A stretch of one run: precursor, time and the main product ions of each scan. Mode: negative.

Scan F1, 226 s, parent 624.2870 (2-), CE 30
MZ = 205.072, 777.439, 999.504, 1103.560, 1145.569, 1146.573, 1147.575
rel_int = 25, 24, 25, 33, 999, 585, 147

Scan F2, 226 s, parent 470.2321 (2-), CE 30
MZ = 113.024, 131.034, 205.071, 269.044, 461.227, 470.232, 487.340, 601.373, 602.374, 645.361
rel_int = 54, 44, 42, 115, 40, 999, 82, 111, 40, 105

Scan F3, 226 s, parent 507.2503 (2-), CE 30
MZ = 301.034, 315.049, 463.101, 464.104, 470.232, 486.244, 486.746, 487.247, 795.411, 955.485
rel_int = 104, 110, 546, 115, 274, 999, 519, 139, 138, 110

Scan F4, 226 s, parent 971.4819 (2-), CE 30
MZ = 205.071, 487.340, 601.371, 645.360, 646.364, 763.423, 909.480, 910.484, 953.468, 971.480
rel_int = 18, 20, 33, 71, 16, 32, 66, 20, 18, 999

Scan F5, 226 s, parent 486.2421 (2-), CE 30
MZ = 113.024, 143.034, 205.071, 469.330, 470.231, 486.241, 601.372, 602.375, 645.361, 646.364
rel_int = 115, 87, 113, 114, 86, 999, 232, 134, 276, 180

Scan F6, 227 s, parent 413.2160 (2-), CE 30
MZ = 87.045, 101.024, 113.024, 382.198, 382.699, 397.203, 397.705, 413.214, 695.360, 707.363
rel_int = 42, 58, 52, 129, 48, 529, 226, 999, 42, 43

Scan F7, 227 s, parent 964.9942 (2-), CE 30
MZ = 205.071, 645.361, 909.481, 956.496, 957.501, 958.504, 959.506, 971.481, 972.483, 973.486
rel_int = 51, 79, 60, 58, 999, 512, 136, 983, 551, 160

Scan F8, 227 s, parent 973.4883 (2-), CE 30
MZ = 205.071, 602.375, 645.361, 646.364, 647.368, 764.427, 910.485, 911.486, 971.488, 973.485
rel_int = 31, 47, 46, 99, 41, 46, 96, 60, 131, 999

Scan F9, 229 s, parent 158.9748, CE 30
MZ = 100.933, 101.933, 116.928, 158.975
rel_int = 999, 66, 21, 27

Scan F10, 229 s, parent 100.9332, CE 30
MZ = 55.019, 57.034, 59.014, 73.029, 100.933
rel_int = 10, 17, 23, 59, 999

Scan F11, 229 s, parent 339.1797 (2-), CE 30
MZ = 75.008, 83.050, 85.029, 113.024, 116.011, 339.180, 503.336, 504.339, 533.310, 603.353
rel_int = 93, 44, 93, 56, 24, 999, 229, 69, 28, 34

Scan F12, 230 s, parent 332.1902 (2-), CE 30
MZ = 75.008, 85.029, 113.024, 301.172, 301.673, 316.177, 316.679, 322.177, 332.190, 457.330
rel_int = 77, 80, 61, 282, 92, 823, 309, 64, 999, 66

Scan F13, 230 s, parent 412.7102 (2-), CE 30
MZ = 89.024, 101.024, 113.024, 382.198, 397.203, 397.705, 412.710, 487.341, 601.373, 645.361
rel_int = 118, 184, 129, 121, 577, 149, 999, 163, 184, 235

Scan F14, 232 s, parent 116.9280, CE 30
MZ = 73.029, 74.025, 99.008, 99.925, 116.928
rel_int = 137, 6, 14, 33, 999

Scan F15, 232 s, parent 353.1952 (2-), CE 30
MZ = 99.008, 116.050, 121.029, 191.055, 264.064, 266.211, 282.077, 291.196, 310.071, 332.190
rel_int = 320, 456, 396, 334, 288, 925, 999, 337, 316, 530

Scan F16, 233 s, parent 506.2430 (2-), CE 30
MZ = 113.024, 284.031, 285.040, 329.065, 340.264, 384.252, 402.263, 463.100, 485.236, 506.248
rel_int = 337, 629, 444, 451, 335, 440, 585, 999, 283, 442

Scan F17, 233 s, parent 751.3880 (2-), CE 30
MZ = 269.044, 481.096, 617.367, 647.377, 648.381, 665.387, 666.390, 707.397, 708.401, 751.394
rel_int = 31, 29, 66, 167, 39, 999, 226, 378, 105, 98

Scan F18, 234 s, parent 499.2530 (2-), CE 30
MZ = 113.024, 478.247, 478.749, 811.444, 812.448, 853.455, 854.458, 939.492, 957.502, 958.504
rel_int = 106, 999, 487, 339, 145, 308, 156, 168, 533, 263

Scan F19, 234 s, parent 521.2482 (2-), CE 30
MZ = 113.024, 399.091, 477.238, 478.246, 478.749, 499.248, 499.750, 501.237, 811.451, 957.500
rel_int = 215, 423, 211, 999, 568, 459, 485, 327, 216, 602

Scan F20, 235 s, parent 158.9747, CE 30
MZ = 100.933, 101.933, 158.975
rel_int = 999, 60, 27

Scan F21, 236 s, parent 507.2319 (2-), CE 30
MZ = 113.024, 131.034, 193.035, 338.172, 338.673, 439.319, 477.222, 477.722, 677.351, 678.357
rel_int = 275, 281, 476, 999, 392, 495, 412, 180, 497, 180

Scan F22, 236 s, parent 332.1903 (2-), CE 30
MZ = 75.009, 85.029, 113.024, 301.172, 301.674, 316.177, 316.679, 332.191, 457.330, 533.311
rel_int = 69, 66, 52, 231, 77, 703, 286, 999, 56, 51

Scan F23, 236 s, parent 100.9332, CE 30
MZ = 55.019, 57.034, 59.014, 73.029, 100.933
rel_int = 7, 14, 17, 50, 999

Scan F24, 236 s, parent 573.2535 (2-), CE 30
MZ = 131.034, 175.024, 193.034, 338.172, 404.193, 404.695, 439.320, 543.242, 543.744, 809.393
rel_int = 596, 311, 330, 255, 781, 329, 999, 973, 545, 500

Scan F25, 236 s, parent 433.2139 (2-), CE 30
MZ = 101.024, 113.024, 161.045, 271.162, 433.214, 439.320, 440.323, 483.309, 484.313, 543.330
rel_int = 414, 135, 133, 128, 233, 882, 236, 999, 312, 316

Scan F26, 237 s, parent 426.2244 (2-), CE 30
MZ = 113.024, 116.071, 327.216, 404.211, 439.320, 440.323, 793.434, 794.437, 811.445, 812.448
rel_int = 202, 384, 264, 152, 357, 200, 228, 94, 999, 429

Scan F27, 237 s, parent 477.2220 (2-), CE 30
MZ = 113.024, 131.034, 163.061, 193.035, 338.172, 338.673, 439.320, 440.323, 677.351, 678.355
rel_int = 314, 256, 118, 417, 999, 350, 720, 209, 415, 156

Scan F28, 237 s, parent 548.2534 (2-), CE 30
MZ = 125.024, 143.034, 485.237, 485.738, 486.240, 487.341, 601.371, 645.361, 646.365, 971.478
rel_int = 112, 86, 999, 561, 160, 67, 90, 117, 53, 80

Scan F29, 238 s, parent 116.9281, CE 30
MZ = 73.029, 74.025, 99.009, 99.925, 116.928
rel_int = 157, 6, 16, 39, 999

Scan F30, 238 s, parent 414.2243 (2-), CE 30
MZ = 87.045, 100.933, 113.024, 137.024, 193.034, 351.055, 396.214, 414.224, 643.295, 741.404
rel_int = 209, 39, 95, 115, 64, 159, 36, 999, 108, 72

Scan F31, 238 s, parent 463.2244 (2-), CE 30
MZ = 113.024, 137.024, 145.029, 152.011, 153.018, 269.044, 270.046, 308.201, 463.224, 509.076
rel_int = 169, 584, 123, 426, 93, 684, 81, 198, 999, 101

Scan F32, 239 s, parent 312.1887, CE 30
MZ = 107.086, 185.118, 186.121, 235.170, 253.180, 267.196, 268.199, 275.200, 293.174, 293.212
rel_int = 657, 999, 152, 163, 99, 682, 195, 244, 220, 281

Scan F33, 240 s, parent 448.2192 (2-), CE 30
MZ = 96.960, 121.029, 137.024, 145.029, 289.217, 291.231, 325.059, 326.062, 327.057, 811.443
rel_int = 401, 102, 261, 383, 105, 191, 999, 375, 134, 107

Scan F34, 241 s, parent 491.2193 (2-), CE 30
MZ = 113.024, 193.035, 338.172, 403.320, 439.320, 469.224, 469.726, 491.216, 793.398, 794.403
rel_int = 275, 259, 632, 337, 224, 868, 483, 999, 573, 208

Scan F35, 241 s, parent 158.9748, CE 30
MZ = 100.933, 101.933, 158.975
rel_int = 999, 55, 34

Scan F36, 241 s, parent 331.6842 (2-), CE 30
MZ = 75.009, 85.029, 113.024, 301.172, 316.177, 316.679, 322.177, 331.684, 487.341, 488.344
rel_int = 199, 183, 121, 290, 999, 264, 91, 377, 352, 119

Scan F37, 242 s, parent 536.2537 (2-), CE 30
MZ = 113.024, 205.071, 485.237, 485.739, 498.245, 498.746, 499.248, 536.252, 953.471, 954.473
rel_int = 73, 74, 205, 87, 999, 552, 111, 865, 389, 201

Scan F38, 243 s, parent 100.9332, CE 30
MZ = 55.019, 57.034, 59.014, 73.029, 100.933
rel_int = 5, 12, 17, 43, 999

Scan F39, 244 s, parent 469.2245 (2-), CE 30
MZ = 113.024, 131.034, 205.071, 330.175, 467.315, 469.224, 485.325, 599.356, 600.359, 643.345
rel_int = 41, 36, 36, 45, 52, 999, 95, 114, 39, 90

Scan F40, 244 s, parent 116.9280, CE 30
MZ = 73.029, 74.025, 99.008, 99.925, 116.928
rel_int = 166, 7, 19, 36, 999

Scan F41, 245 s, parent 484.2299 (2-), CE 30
MZ = 101.024, 113.024, 205.071, 467.314, 484.229, 567.329, 599.356, 600.358, 643.346, 644.349
rel_int = 51, 46, 45, 58, 999, 31, 112, 44, 115, 39

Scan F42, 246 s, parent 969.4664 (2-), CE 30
MZ = 485.325, 567.330, 599.356, 643.345, 644.348, 761.407, 907.465, 908.468, 951.455, 969.465
rel_int = 22, 16, 34, 105, 22, 35, 90, 26, 22, 999

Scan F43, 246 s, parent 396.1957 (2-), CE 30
MZ = 85.029, 89.024, 113.024, 396.195, 467.315, 485.325, 567.331, 599.357, 600.360, 643.347
rel_int = 119, 76, 50, 999, 49, 142, 53, 135, 45, 108

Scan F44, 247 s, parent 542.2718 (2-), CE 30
MZ = 113.024, 143.034, 205.071, 505.250, 505.755, 542.270, 941.507, 942.509, 967.522, 968.525
rel_int = 129, 113, 124, 388, 178, 999, 455, 233, 783, 397

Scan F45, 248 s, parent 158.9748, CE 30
MZ = 100.933, 101.933, 158.975
rel_int = 999, 61, 33

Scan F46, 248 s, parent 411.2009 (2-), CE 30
MZ = 89.024, 99.008, 101.024, 113.024, 411.200, 467.314, 485.325, 567.330, 599.357, 643.347
rel_int = 63, 50, 81, 67, 999, 64, 98, 55, 93, 127

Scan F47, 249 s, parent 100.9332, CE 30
MZ = 57.034, 59.014, 73.029, 100.933
rel_int = 9, 13, 38, 999

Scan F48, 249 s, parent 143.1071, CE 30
MZ = 143.070, 143.077, 143.107, 143.131, 143.137
rel_int = 6, 8, 999, 6, 6

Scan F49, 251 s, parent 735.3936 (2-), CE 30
MZ = 649.392, 653.424, 691.403, 692.406, 735.398
rel_int = 64, 39, 999, 241, 135

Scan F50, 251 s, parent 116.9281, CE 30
MZ = 73.029, 74.025, 99.008, 99.925, 116.928
rel_int = 158, 6, 17, 37, 999

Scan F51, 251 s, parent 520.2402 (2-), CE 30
MZ = 113.024, 359.179, 439.319, 470.250, 477.240, 477.742, 809.428, 937.481, 955.477, 956.485
rel_int = 490, 314, 457, 215, 999, 567, 310, 251, 289, 215

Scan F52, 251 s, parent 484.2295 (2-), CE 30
MZ = 101.024, 113.024, 462.234, 462.736, 463.241, 484.229, 599.356, 643.344, 779.419, 780.423
rel_int = 86, 92, 94, 96, 83, 999, 93, 133, 94, 78

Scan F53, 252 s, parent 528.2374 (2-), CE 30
MZ = 454.237, 476.232, 485.237, 485.740, 487.339, 506.242, 506.744, 507.245, 601.371, 645.361
rel_int = 73, 101, 132, 80, 76, 999, 639, 219, 98, 171

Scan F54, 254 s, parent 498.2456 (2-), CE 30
MZ = 113.024, 477.239, 477.741, 478.244, 809.429, 810.432, 937.475, 938.479, 955.486, 956.489
rel_int = 70, 999, 491, 194, 338, 148, 242, 112, 292, 136

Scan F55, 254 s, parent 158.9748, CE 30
MZ = 100.933, 101.933, 158.975
rel_int = 999, 59, 26

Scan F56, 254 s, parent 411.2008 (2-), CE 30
MZ = 99.008, 116.071, 135.029, 293.211, 311.222, 411.200, 439.320, 483.309, 485.324, 643.346
rel_int = 105, 192, 129, 116, 197, 999, 117, 154, 101, 122

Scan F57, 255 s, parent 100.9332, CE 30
MZ = 57.034, 59.014, 73.029, 100.933
rel_int = 8, 10, 28, 999

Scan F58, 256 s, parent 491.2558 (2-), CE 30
MZ = 113.024, 141.092, 291.231, 418.226, 433.330, 491.253, 675.408, 837.460, 838.464, 941.505
rel_int = 130, 86, 79, 77, 408, 999, 171, 734, 362, 74

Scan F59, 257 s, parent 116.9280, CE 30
MZ = 73.029, 74.025, 99.008, 99.925, 116.928
rel_int = 134, 5, 14, 37, 999

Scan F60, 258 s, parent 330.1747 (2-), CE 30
MZ = 75.008, 85.029, 113.024, 116.011, 315.046, 330.175, 485.325, 486.329, 487.334, 533.309
rel_int = 146, 146, 85, 58, 27, 999, 364, 132, 27, 25

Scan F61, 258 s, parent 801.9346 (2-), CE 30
MZ = 485.325, 661.356, 662.359, 663.362, 941.507, 942.510, 943.512
rel_int = 46, 999, 383, 78, 775, 388, 112

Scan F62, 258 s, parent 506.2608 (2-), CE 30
MZ = 113.024, 454.237, 455.245, 485.237, 506.257, 601.374, 645.361, 765.439, 766.442, 937.515
rel_int = 113, 64, 89, 124, 999, 63, 86, 402, 167, 61

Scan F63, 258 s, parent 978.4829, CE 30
MZ = 113.024, 143.034, 163.060, 205.071, 941.506, 942.510, 943.512
rel_int = 33, 23, 22, 32, 999, 774, 142

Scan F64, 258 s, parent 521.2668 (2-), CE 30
MZ = 113.024, 205.071, 397.220, 470.250, 470.752, 521.265, 633.400, 795.450, 796.455, 967.526
rel_int = 90, 31, 34, 213, 102, 999, 54, 244, 89, 48

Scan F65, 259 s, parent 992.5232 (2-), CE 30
MZ = 163.061, 205.071, 717.420, 911.497, 941.507, 942.510, 943.512, 1043.538, 1044.541, 1045.541
rel_int = 34, 54, 33, 33, 999, 429, 77, 821, 374, 73

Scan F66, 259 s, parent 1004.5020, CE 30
MZ = 113.024, 205.071, 941.507, 942.510
rel_int = 31, 30, 999, 308

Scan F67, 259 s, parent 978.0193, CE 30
MZ = 113.024, 205.071, 941.506, 942.509
rel_int = 26, 26, 999, 515

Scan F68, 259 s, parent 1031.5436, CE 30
MZ = 113.024, 205.071, 941.506, 942.509
rel_int = 28, 27, 999, 309

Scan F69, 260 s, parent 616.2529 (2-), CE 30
MZ = 131.035, 163.060, 320.162, 425.198, 425.699, 439.319, 564.245, 657.361, 851.404, 852.406
rel_int = 279, 216, 235, 999, 417, 687, 230, 321, 626, 226

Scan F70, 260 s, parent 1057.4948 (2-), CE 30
MZ = 439.319, 645.361, 909.481, 941.507, 942.510, 1012.485, 1013.491, 1014.494, 1129.502, 1130.507
rel_int = 70, 119, 163, 857, 350, 64, 999, 300, 274, 132

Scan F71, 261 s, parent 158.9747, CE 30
MZ = 100.933, 101.933, 158.975
rel_int = 999, 60, 29

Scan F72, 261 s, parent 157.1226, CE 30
MZ = 98.939, 157.123
rel_int = 16, 999

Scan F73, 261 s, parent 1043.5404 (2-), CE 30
MZ = 163.060, 205.071, 717.419, 967.522, 981.536, 998.501, 999.510, 1000.515, 1025.526, 1043.537
rel_int = 19, 34, 32, 27, 33, 87, 399, 105, 20, 999

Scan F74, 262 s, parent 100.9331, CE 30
MZ = 57.034, 59.014, 73.029, 100.933
rel_int = 6, 10, 26, 999

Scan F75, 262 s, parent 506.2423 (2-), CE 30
MZ = 113.024, 454.237, 454.739, 476.231, 485.238, 485.738, 487.341, 506.245, 601.372, 645.361
rel_int = 96, 222, 109, 106, 347, 148, 156, 999, 193, 223

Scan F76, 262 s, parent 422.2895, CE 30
MZ = 102.056, 128.035, 130.087, 131.090, 235.169, 275.201, 293.211, 346.237, 404.284, 422.293
rel_int = 59, 114, 999, 36, 31, 41, 40, 32, 58, 857

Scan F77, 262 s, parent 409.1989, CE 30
MZ = 78.959, 96.960, 96.969, 100.933, 116.071, 116.928, 152.995, 269.045, 329.232, 409.194
rel_int = 999, 99, 125, 88, 42, 38, 44, 32, 31, 471

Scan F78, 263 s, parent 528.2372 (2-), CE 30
MZ = 113.024, 439.321, 449.270, 476.234, 485.237, 486.246, 487.344, 506.242, 506.743, 645.358
rel_int = 306, 398, 160, 123, 205, 113, 125, 999, 483, 199

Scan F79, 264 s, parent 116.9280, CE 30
MZ = 73.029, 74.025, 99.008, 99.925, 116.928
rel_int = 149, 6, 17, 35, 999

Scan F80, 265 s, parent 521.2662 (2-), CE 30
MZ = 113.024, 205.071, 470.250, 470.751, 512.260, 521.265, 633.399, 795.450, 796.452, 967.523
rel_int = 55, 33, 210, 90, 35, 999, 45, 223, 85, 51

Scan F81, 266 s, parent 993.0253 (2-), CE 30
MZ = 163.060, 205.070, 717.420, 941.507, 942.510, 943.513, 967.522, 1043.538, 1044.541, 1045.544
rel_int = 26, 48, 27, 999, 521, 145, 25, 812, 455, 123

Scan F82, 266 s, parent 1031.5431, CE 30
MZ = 113.024, 205.071, 941.506, 942.509
rel_int = 26, 25, 999, 315

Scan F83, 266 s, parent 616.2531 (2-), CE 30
MZ = 131.035, 163.060, 320.161, 425.198, 425.699, 439.320, 564.247, 657.361, 851.402, 852.407
rel_int = 221, 169, 187, 999, 421, 720, 212, 297, 466, 269

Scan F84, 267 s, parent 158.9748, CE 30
MZ = 100.933, 101.933, 158.975
rel_int = 999, 62, 34

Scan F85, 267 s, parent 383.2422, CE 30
MZ = 87.009, 89.024, 125.097, 173.118, 183.138, 187.097, 293.211, 311.221, 312.225, 383.238
rel_int = 158, 546, 201, 271, 369, 222, 153, 999, 118, 644

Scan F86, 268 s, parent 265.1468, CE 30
MZ = 96.960, 265.147
rel_int = 275, 999

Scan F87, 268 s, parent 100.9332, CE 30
MZ = 59.014, 73.029, 100.933
rel_int = 5, 14, 999

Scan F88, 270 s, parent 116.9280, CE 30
MZ = 73.029, 99.008, 99.925, 116.928
rel_int = 146, 15, 33, 999

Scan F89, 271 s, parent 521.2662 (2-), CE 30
MZ = 113.024, 470.250, 470.752, 478.247, 478.750, 521.265, 633.399, 795.450, 796.453, 967.524
rel_int = 60, 189, 114, 47, 38, 999, 54, 241, 106, 63

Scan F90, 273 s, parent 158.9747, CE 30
MZ = 100.933, 101.933, 158.975
rel_int = 999, 58, 23

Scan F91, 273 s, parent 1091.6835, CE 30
MZ = 795.450, 796.453
rel_int = 999, 262

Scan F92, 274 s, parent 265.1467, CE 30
MZ = 96.960, 265.147
rel_int = 282, 999

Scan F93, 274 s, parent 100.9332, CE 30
MZ = 59.014, 73.029, 100.933
rel_int = 6, 12, 999

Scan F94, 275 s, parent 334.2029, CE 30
MZ = 59.014, 185.117, 211.134, 229.143, 255.036, 291.232, 324.735
rel_int = 533, 901, 871, 793, 599, 999, 565

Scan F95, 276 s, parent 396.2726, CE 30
MZ = 74.024, 96.960, 97.959, 98.956, 99.008, 256.996, 257.999, 258.993, 352.248, 396.273
rel_int = 27, 999, 27, 93, 20, 371, 112, 57, 40, 28

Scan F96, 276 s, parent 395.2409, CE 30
MZ = 96.960, 256.996, 257.999
rel_int = 999, 537, 24

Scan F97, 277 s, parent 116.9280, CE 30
MZ = 73.029, 99.008, 99.925, 116.928
rel_int = 137, 16, 35, 999

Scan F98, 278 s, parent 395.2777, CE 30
MZ = 96.960, 256.996, 258.000, 395.273
rel_int = 999, 515, 22, 20

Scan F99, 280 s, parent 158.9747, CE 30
MZ = 100.933, 101.933, 158.975
rel_int = 999, 56, 23

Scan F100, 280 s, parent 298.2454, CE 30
MZ = 141.128, 183.138, 279.232, 295.227, 298.245
rel_int = 17, 19, 41, 26, 999

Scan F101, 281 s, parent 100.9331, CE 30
MZ = 73.029, 100.933
rel_int = 9, 999

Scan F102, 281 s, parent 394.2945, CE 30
MZ = 96.960, 116.071, 256.996, 394.295
rel_int = 999, 40, 551, 63

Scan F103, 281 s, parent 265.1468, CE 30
MZ = 96.960, 265.147
rel_int = 309, 999

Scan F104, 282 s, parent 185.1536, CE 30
MZ = 141.128, 185.154
rel_int = 12, 999

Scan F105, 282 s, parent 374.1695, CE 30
MZ = 63.962, 79.957, 80.965, 96.960, 223.170, 235.169, 275.200, 293.211, 294.215, 374.169
rel_int = 748, 999, 587, 178, 406, 205, 276, 394, 145, 367

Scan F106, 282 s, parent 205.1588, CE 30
MZ = 58.030, 91.055, 147.045, 164.071, 205.159
rel_int = 9, 8, 8, 28, 999

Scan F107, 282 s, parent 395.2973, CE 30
MZ = 96.960, 256.996, 257.999
rel_int = 999, 481, 24

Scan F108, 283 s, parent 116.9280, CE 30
MZ = 73.029, 99.008, 99.925, 116.928
rel_int = 122, 14, 34, 999

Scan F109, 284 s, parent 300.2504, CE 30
MZ = 151.003, 178.998, 185.118, 186.121, 187.123, 188.126, 253.252, 281.239, 297.233, 300.252
rel_int = 84, 41, 71, 225, 301, 45, 46, 85, 33, 999

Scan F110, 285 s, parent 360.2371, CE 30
MZ = 58.030, 59.014, 75.009, 79.107, 80.965, 85.029, 89.024, 113.024, 153.021
rel_int = 534, 999, 400, 318, 632, 802, 455, 620, 351

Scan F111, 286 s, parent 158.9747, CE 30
MZ = 100.933, 101.933, 158.975
rel_int = 999, 60, 28

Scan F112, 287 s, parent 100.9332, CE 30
MZ = 73.029, 100.933
rel_int = 7, 999

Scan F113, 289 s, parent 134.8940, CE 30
MZ = 75.008, 92.050, 99.926, 106.042, 107.050, 115.020, 134.894
rel_int = 16, 8, 5, 6, 15, 9, 999

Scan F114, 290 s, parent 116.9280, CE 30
MZ = 73.029, 99.008, 99.925, 116.928
rel_int = 158, 17, 34, 999

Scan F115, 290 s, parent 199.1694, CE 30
MZ = 199.120, 199.131, 199.169, 199.208, 199.218
rel_int = 6, 5, 999, 7, 7

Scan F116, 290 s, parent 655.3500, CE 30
MZ = 96.960, 277.216, 338.174, 517.209, 518.212, 579.157, 655.349
rel_int = 682, 17, 16, 154, 21, 19, 999

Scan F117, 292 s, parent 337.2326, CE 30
MZ = 59.014, 153.074, 249.185, 275.237, 277.216, 278.219, 293.246, 295.227, 296.231, 299.257
rel_int = 999, 40, 90, 45, 701, 93, 39, 259, 45, 35

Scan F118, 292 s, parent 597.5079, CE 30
MZ = 96.960, 119.050, 199.170, 284.032, 285.209, 297.241, 299.258, 300.262, 358.139, 478.194
rel_int = 85, 92, 107, 76, 71, 418, 999, 144, 100, 134

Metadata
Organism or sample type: Medicago sativa (alfalfa silage)
Instrument: Thermo Orbitrap Exploris 120
Treatment: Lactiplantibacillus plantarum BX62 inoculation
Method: negative mode
Material: alfalfa silage
Sample: chromatography: Reversed phase; Phenomenex Kinetex HILIC (50 x 2.1 mm, 2.6 μm); factor: BX62 inoculation; sample source: BX62 Silage
Study: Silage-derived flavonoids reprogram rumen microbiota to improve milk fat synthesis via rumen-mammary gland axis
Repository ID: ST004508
